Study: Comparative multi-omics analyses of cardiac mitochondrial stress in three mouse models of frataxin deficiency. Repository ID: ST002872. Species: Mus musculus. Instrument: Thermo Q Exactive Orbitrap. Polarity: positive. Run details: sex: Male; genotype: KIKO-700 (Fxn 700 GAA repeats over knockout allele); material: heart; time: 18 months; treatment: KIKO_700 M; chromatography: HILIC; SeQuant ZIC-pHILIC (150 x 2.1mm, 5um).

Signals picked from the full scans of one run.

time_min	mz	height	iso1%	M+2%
6.31	190.050	3.8e4	-	-
6.31	169.097	3.8e4	-	-
6.31	128.046	3.8e4	-	-
6.33	137.051	2.0e5	-	-
6.33	104.107	1.8e5	-	-
6.33	229.173	9.8e4	-	-
6.33	137.053	9.2e4	-	-
6.33	160.062	7.1e4	-	-
6.33	186.996	5.3e4	-	-
6.33	244.006	4.8e4	-	-
6.33	296.063	4.3e4	-	-
6.33	248.164	4.2e4	-	-
6.33	139.053	2.7e4	-	-
6.33	227.223	2.7e4	-	-
6.35	137.050	1.9e5	-	-
6.35	137.041	1.9e5	-	-
6.35	209.102	6.5e4	-	-
6.35	159.035	4.3e4	-	-
6.35	292.973	4.1e4	-	-
6.35	170.081	3.7e4	-	-
6.35	159.020	3.7e4	-	-
6.35	240.109	3.4e4	-	-
6.35	150.078	3.1e4	-	-
6.35	377.057	3.1e4	-	-
6.35	112.087	2.9e4	-	-
6.35	832.240	2.8e4	-	-
6.37	273.084	3.3e5	13	-
6.37	160.025	1.1e5	-	-
6.37	166.123	9.8e4	-	-
6.37	196.984	4.5e4	-	-
6.37	164.144	4.4e4	-	-
6.37	282.043	4.2e4	-	-
6.37	317.048	3.9e4	-	-
6.37	319.991	3.6e4	-	-
6.37	142.061	3.5e4	-	-
6.37	226.129	3.0e4	-	-
6.39	371.053	1.6e5	-	-
6.39	260.063	1.3e5	-	-
6.39	374.027	9.7e4	-	-
6.39	196.064	8.9e4	-	-
6.39	231.084	8.4e4	-	-
6.39	192.105	7.4e4	-	-
6.39	317.017	7.1e4	-	-
6.39	271.002	6.2e4	-	-
6.39	119.035	5.4e4	-	-
6.39	347.008	5.3e4	-	-
6.39	396.009	2.6e4	-	-
6.39	358.049	2.6e4	-	-
6.41	279.069	2.0e5	16	20
6.41	235.014	1.0e5	-	-
6.41	99.055	8.1e4	-	-
6.41	222.037	7.6e4	-	-
6.41	124.076	4.0e4	-	-
6.41	114.128	4.0e4	-	-
6.41	176.128	3.5e4	-	-
6.41	218.045	3.4e4	-	-
6.41	343.198	3.3e4	-	-
6.41	320.042	3.3e4	-	-
6.41	201.052	3.0e4	-	-
6.41	255.024	2.7e4	-	-
6.41	272.999	2.6e4	-	-
6.43	210.149	1.2e5	-	-
6.43	355.075	7.9e4	-	-
6.43	311.040	7.5e4	-	-
6.43	224.038	5.2e4	-	-
6.43	74.071	3.3e4	-	-
6.43	380.044	3.3e4	-	-
6.43	147.113	3.1e4	-	-
6.43	143.030	2.6e4	-	-
6.46	102.066	2.2e5	-	-
6.46	195.099	2.1e5	-	-
6.46	295.047	1.8e5	11	-
6.46	154.072	9.0e4	-	-
6.46	279.015	7.9e4	-	-
6.46	202.992	5.3e4	-	-
6.46	185.057	5.2e4	-	-
6.46	159.021	5.0e4	-	-
6.46	204.063	4.9e4	-	-
6.46	393.034	3.9e4	-	-
6.46	162.055	3.5e4	-	-
6.46	176.533	3.5e4	-	-
6.48	298.022	7.6e4	-	-
6.48	191.082	4.3e4	-	-
6.48	200.046	3.6e4	-	-
6.48	159.043	3.4e4	-	-
6.48	121.072	2.9e4	-	-
6.48	189.062	2.8e4	-	-
6.50	246.087	3.0e4	-	-
6.50	245.091	2.7e4	-	-
6.52	178.086	2.2e5	13	-
6.52	139.098	6.8e4	-	-
6.52	205.060	6.2e4	-	-
6.52	190.123	3.8e4	-	-
6.52	127.123	2.7e4	-	-
6.52	151.050	2.5e4	-	-
6.54	182.081	3.0e5	13	-
6.54	122.547	9.2e4	-	-
6.54	186.054	7.3e4	-	-
6.54	159.008	6.1e4	-	-
6.54	102.034	5.3e4	-	-
6.54	121.040	4.6e4	-	-
6.54	183.073	3.5e4	-	-
6.54	157.109	3.2e4	-	-
6.54	156.102	2.9e4	-	-
6.54	260.055	2.6e4	-	-
6.56	225.083	2.9e5	14	15
6.56	244.089	2.1e5	-	-
6.56	219.040	2.1e5	-	-
6.56	236.022	1.2e5	-	-
6.56	244.035	1.2e5	-	-
6.56	260.067	1.1e5	-	-
6.56	144.095	7.2e4	-	-
6.56	220.045	6.8e4	-	-
6.56	203.009	6.3e4	-	-
6.56	217.017	6.2e4	-	-
6.56	247.064	5.0e4	-	-
6.56	239.051	4.6e4	-	-
6.56	238.020	4.5e4	-	-
6.56	252.108	4.3e4	-	-
6.56	171.138	4.0e4	-	-
6.56	205.040	3.7e4	-	-
6.56	258.025	3.4e4	-	-
6.56	228.058	3.3e4	-	-
6.56	200.997	2.6e4	-	-
6.59	250.080	5.8e4	-	-
6.59	184.068	3.9e4	-	-
6.61	265.139	8.4e4	-	-
6.61	181.039	7.8e4	-	-
6.61	241.011	5.8e4	-	-
6.61	222.149	3.3e4	-	-
6.61	300.035	2.5e4	-	-
6.63	112.051	2.9e5	-	-
6.63	120.102	9.7e4	-	-
6.63	200.128	9.5e4	-	-
6.63	225.034	8.6e4	-	-
6.63	228.098	8.3e4	-	-
6.63	148.060	7.2e4	-	-
6.63	89.071	4.7e4	-	-
6.63	238.987	3.5e4	-	-
6.63	161.071	3.5e4	-	-
6.63	222.043	3.0e4	-	-
6.63	207.124	2.8e4	-	-
6.63	98.071	2.7e4	-	-
6.65	223.008	3.7e4	-	-
6.65	80.948	3.2e4	-	-
6.65	297.991	3.0e4	-	-
6.65	140.046	2.5e4	-	-
6.67	247.004	1.0e5	-	-
6.67	159.100	4.9e4	-	-
6.67	164.107	4.5e4	-	-
6.67	189.102	3.3e4	-	-
6.67	287.121	3.1e4	-	-
6.67	181.020	3.1e4	-	-
6.67	123.092	3.0e4	-	-
6.67	263.137	3.0e4	-	-
6.67	172.133	2.9e4	-	-
6.69	182.058	6.0e4	-	-
6.69	166.077	3.7e4	-	-
6.69	136.048	3.5e4	-	-
6.69	154.061	3.5e4	-	-
6.69	210.113	3.0e4	-	-
6.69	274.140	2.9e4	-	-
6.69	330.091	2.8e4	-	-
6.69	137.108	2.8e4	-	-
6.69	264.170	2.7e4	-	-
6.69	294.228	2.6e4	-	-
6.69	372.249	2.6e4	-	-
6.72	194.103	2.6e5	7	-
6.72	214.091	4.4e4	-	-
6.72	244.111	3.5e4	-	-
6.72	142.050	3.2e4	-	-
6.72	224.979	3.2e4	-	-
6.74	141.066	1.2e5	-	-
6.74	169.061	4.9e4	-	-
6.74	293.054	4.0e4	-	-
6.74	146.060	2.6e4	-	-
6.74	197.008	2.5e4	-	-
6.76	256.097	6.8e4	-	-
6.76	103.054	5.8e4	-	-
6.76	153.077	3.4e4	-	-
6.76	227.070	3.2e4	-	-
6.76	189.123	3.0e4	-	-
6.76	198.011	3.0e4	-	-
6.76	126.091	2.9e4	-	-
6.76	141.102	2.5e4	-	-
6.78	118.123	3.5e5	-	-
6.78	118.065	1.9e5	-	-
6.78	327.063	1.1e5	-	-
6.78	286.036	1.0e5	-	-
6.78	286.086	8.5e4	-	-
6.78	149.060	8.0e4	-	-
6.78	190.086	7.2e4	-	-
6.78	368.039	6.7e4	-	-
6.78	328.223	5.9e4	-	-
6.78	330.037	5.5e4	-	-
6.78	281.030	4.4e4	-	-
6.78	203.223	3.8e4	-	-
6.78	373.322	3.3e4	-	-
6.78	146.980	3.0e4	-	-
6.78	179.054	2.9e4	-	-
6.78	326.029	2.8e4	-	-
6.78	320.207	2.7e4	-	-
6.78	154.086	2.6e4	-	-
6.78	473.097	2.5e4	-	-
6.80	210.050	2.6e5	-	-
6.80	304.223	2.3e5	13	-
6.80	144.081	1.9e5	-	-
6.80	289.103	1.7e5	24	14
6.80	164.092	1.6e5	-	-
6.80	122.096	1.4e5	-	-
6.80	264.054	1.3e5	-	-
6.80	116.107	1.1e5	-	-
6.80	185.092	1.1e5	-	-
6.80	305.081	9.3e4	-	-
6.80	199.001	8.2e4	-	-
6.80	148.982	7.8e4	-	-
6.80	134.129	6.7e4	-	-
6.80	354.285	6.6e4	-	-
6.80	268.998	6.4e4	-	-
6.80	180.102	6.3e4	-	-
6.80	131.049	5.5e4	-	-
6.80	352.062	5.3e4	-	-
6.80	410.139	4.7e4	-	-
6.80	369.112	4.5e4	-	-
6.80	208.133	4.5e4	-	-
6.80	255.091	4.0e4	-	-
6.80	157.097	4.0e4	-	-
6.80	265.995	3.9e4	-	-
6.80	108.081	3.8e4	-	-
6.80	149.108	3.6e4	-	-
6.80	428.048	3.4e4	-	-
6.80	316.223	3.4e4	-	-
6.80	114.070	3.3e4	-	-
6.80	123.040	3.2e4	-	-
6.80	167.055	2.7e4	-	-
6.80	237.087	2.5e4	-	-
6.82	311.085	1.0e5	-	-
6.82	85.028	9.9e4	-	-
6.82	98.058	8.1e4	-	-
6.82	192.102	5.8e4	-	-
6.82	100.039	4.8e4	-	-
6.82	245.060	4.5e4	-	-
6.82	180.066	3.5e4	-	-
6.82	292.053	3.4e4	-	-
6.82	332.164	3.3e4	-	-
6.82	290.207	3.3e4	-	-
6.82	312.192	2.8e4	-	-
6.84	180.978	7.8e4	-	-
6.84	153.066	7.6e4	-	-
6.84	179.995	5.9e4	-	-
6.84	391.094	5.6e4	-	-
6.84	122.547	5.0e4	-	-
6.84	304.008	4.2e4	-	-
6.84	263.031	4.0e4	-	-
6.84	203.126	3.2e4	-	-
6.84	266.006	2.8e4	-	-
6.84	113.035	2.7e4	-	-
6.87	207.113	1.7e5	-	-
6.87	239.019	6.4e4	-	-
6.87	270.059	5.7e4	-	-
6.87	116.143	4.7e4	-	-
6.87	297.007	4.4e4	-	-
6.87	371.014	3.9e4	-	-
6.87	177.066	3.7e4	-	-
6.89	102.091	1.0e5	-	-
6.89	379.994	5.9e4	-	-
6.89	240.066	5.5e4	-	-
6.89	149.023	4.3e4	-	-
6.91	279.191	2.4e5	-	-
6.91	262.982	1.5e5	-	-
6.91	204.174	6.7e4	-	-
6.91	186.995	6.2e4	-	-
6.91	168.077	5.8e4	-	-
6.93	204.087	1.5e5	-	-
6.93	184.003	8.5e4	-	-
6.95	205.119	2.7e5	-	-
6.95	225.030	1.7e5	-	-
6.95	204.063	1.6e5	-	-
6.95	204.046	1.5e5	-	-
6.95	115.087	8.9e4	-	-
6.95	136.022	7.1e4	-	-
6.95	168.123	6.4e4	-	-
6.95	176.107	5.1e4	-	-
6.95	145.097	3.3e4	-	-
6.97	204.145	3.1e5	-	-
6.97	204.105	2.6e5	-	-
6.97	128.954	1.5e5	-	-
6.97	364.152	7.2e4	-	-
6.97	444.270	7.2e4	-	-
6.97	162.112	6.7e4	-	-
6.97	252.101	6.0e4	-	-
6.99	343.118	2.9e5	-	-
6.99	167.031	2.8e5	-	-
6.99	293.079	2.5e5	-	-
6.99	176.066	1.5e5	-	-
6.99	318.078	8.4e4	-	-
6.99	286.113	6.9e4	-	-
6.99	204.835	6.5e4	-	-
6.99	632.336	3.8e4	-	-
6.99	293.128	3.8e4	-	-
7.01	255.119	2.9e5	-	-
7.01	271.097	2.2e5	-	-
7.01	277.101	1.9e5	-	-
7.01	429.221	1.0e5	-	-
7.01	208.057	9.5e4	-	-
7.01	334.055	9.4e4	-	-
7.01	184.045	9.1e4	-	-
7.01	308.108	9.0e4	-	-
7.01	342.170	8.9e4	-	-
7.01	302.091	8.5e4	-	-
7.01	106.086	8.1e4	-	-
7.01	157.134	7.8e4	-	-
7.03	242.079	1.7e5	-	-
7.03	102.091	1.6e5	-	-
7.03	100.112	1.2e5	-	-
7.03	137.071	1.0e5	-	-
7.03	133.099	6.6e4	-	-
7.05	184.064	1.5e5	-	-
7.05	204.832	9.3e4	-	-
7.05	164.136	3.5e4	-	-
7.08	204.142	3.1e5	-	-
7.08	204.147	2.0e5	-	-
7.08	137.065	1.8e5	-	-
7.08	204.060	1.3e5	-	-
7.08	204.048	1.2e5	-	-
7.08	118.080	1.1e5	-	-
7.08	154.061	4.8e4	-	-
7.10	182.048	2.0e5	-	-
7.10	193.155	8.8e4	-	-
7.10	376.047	8.7e4	-	-
7.10	520.133	5.8e4	-	-
7.12	124.039	1.2e5	-	-
7.12	239.139	6.2e4	-	-
7.14	130.086	2.7e5	-	-
7.14	409.086	9.2e4	-	-
7.14	224.088	7.1e4	-	-
7.14	151.087	6.7e4	-	-
7.14	213.160	5.3e4	-	-
7.14	182.081	4.8e4	-	-
7.14	163.050	4.8e4	-	-
7.14	176.107	4.5e4	-	-
7.14	250.213	4.4e4	-	-
7.16	152.107	2.1e5	-	-
7.16	118.081	2.0e5	-	-
7.16	124.076	1.3e5	-	-
7.16	118.093	1.2e5	-	-
7.16	367.056	1.1e5	-	-
7.16	364.245	7.8e4	-	-
7.16	127.050	7.4e4	-	-
7.16	167.055	5.9e4	-	-
7.16	134.027	4.9e4	-	-
7.16	223.165	4.8e4	-	-
7.16	171.138	4.4e4	-	-
7.18	156.042	1.6e5	-	-
7.18	303.192	1.0e5	-	-
7.18	207.081	9.0e4	-	-
7.18	644.129	5.2e4	-	-
7.18	430.064	4.8e4	-	-
7.18	147.113	4.2e4	-	-
7.18	125.090	4.1e4	-	-
7.18	128.046	4.0e4	-	-
7.20	408.149	3.5e5	21	-
7.20	133.134	3.3e5	-	-
7.20	136.076	2.6e5	-	-
7.20	346.234	1.3e5	-	-
7.20	216.143	9.8e4	-	-
7.20	269.103	9.4e4	-	-
7.20	191.151	5.7e4	-	-
7.20	165.047	2.5e4	-	-
7.22	581.133	1.7e5	-	-
7.22	390.162	9.9e4	-	-
7.22	181.095	6.6e4	-	-
7.22	219.142	6.1e4	-	-
7.22	657.119	6.0e4	-	-
7.22	536.165	5.3e4	-	-
7.22	112.076	4.5e4	-	-
7.22	154.053	4.2e4	-	-
7.22	143.118	4.0e4	-	-
7.22	685.203	3.9e4	-	-
7.22	113.035	3.8e4	-	-
7.24	392.105	2.4e5	26	19
7.24	619.160	1.3e5	-	-
7.24	526.146	9.6e4	-	-
7.24	184.097	8.5e4	-	-
7.24	510.182	7.0e4	-	-
7.24	480.176	6.8e4	-	-
7.24	351.078	6.4e4	-	-
7.24	257.081	5.6e4	-	-
7.24	328.138	5.6e4	-	-
7.24	794.226	5.5e4	-	-
7.24	177.137	5.5e4	-	-
7.24	209.092	4.7e4	-	-
7.24	843.196	4.0e4	-	-
7.24	94.045	4.0e4	-	-
7.26	635.137	2.2e5	30	-
7.26	270.085	2.0e5	-	-
7.26	118.092	1.9e5	-	-
7.26	575.125	1.7e5	31	-
7.26	202.108	1.3e5	-	-
7.26	160.062	1.2e5	-	-
